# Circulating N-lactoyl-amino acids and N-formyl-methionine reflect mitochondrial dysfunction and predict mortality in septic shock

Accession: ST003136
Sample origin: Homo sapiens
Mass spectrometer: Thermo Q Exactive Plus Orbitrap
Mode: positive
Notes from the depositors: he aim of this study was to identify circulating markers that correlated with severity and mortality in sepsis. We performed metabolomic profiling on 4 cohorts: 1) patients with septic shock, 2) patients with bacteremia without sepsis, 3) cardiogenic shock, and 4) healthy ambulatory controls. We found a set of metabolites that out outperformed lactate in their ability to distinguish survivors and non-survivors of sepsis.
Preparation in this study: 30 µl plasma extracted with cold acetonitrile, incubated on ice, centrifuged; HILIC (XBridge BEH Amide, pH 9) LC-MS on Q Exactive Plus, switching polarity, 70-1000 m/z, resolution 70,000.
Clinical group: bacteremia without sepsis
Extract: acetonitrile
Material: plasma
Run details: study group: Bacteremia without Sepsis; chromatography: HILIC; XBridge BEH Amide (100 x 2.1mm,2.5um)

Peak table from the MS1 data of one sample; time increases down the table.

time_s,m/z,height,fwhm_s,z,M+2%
252,203.139,6.8e4,6,-,-
252,270.006,6.8e4,8,-,-
252,116.082,6.7e4,68,-,-
252,361.165,5.0e4,7,-,-
252,327.964,4.9e4,7,-,-
252,120.056,4.1e4,24,-,-
252,513.028,3.5e4,5,-,-
253,402.233,9.2e4,5,-,-
253,325.967,7.7e4,7,-,-
253,223.021,6.2e4,9,-,-
253,323.160,6.1e4,7,-,-
253,221.111,4.4e4,7,-,-
253,765.333,3.5e4,7,-,-
253,210.074,2.8e4,12,-,-
254,80.948,3.5e5,35,-,-
254,87.093,2.9e5,6,-,-
254,363.126,2.3e5,6,-,-
254,173.129,2.2e5,7,-,-
254,408.180,1.4e5,8,-,-
254,657.312,1.1e5,7,1,-
254,75.031,1.1e5,6,-,-
254,655.297,9.7e4,10,-,-
254,395.195,9.6e4,20,-,-
254,421.085,9.0e4,6,-,-
254,153.090,8.9e4,11,-,-
254,123.084,7.8e4,32,-,-
254,760.583,6.8e4,16,-,-
254,305.186,6.0e4,8,-,-
254,228.232,4.9e4,46,-,-
254,190.107,4.2e4,10,-,-
254,424.200,4.2e4,6,-,-
254,225.207,3.9e4,8,-,-
254,639.302,3.6e4,7,-,-
254,88.112,3.4e4,25,-,-
254,381.169,3.0e4,6,-,-
256,80.049,5.0e5,18,-,-
256,115.087,4.7e5,5,1,-
256,329.142,3.1e5,5,-,-
256,234.024,2.1e5,8,-,-
256,337.142,1.9e5,16,-,-
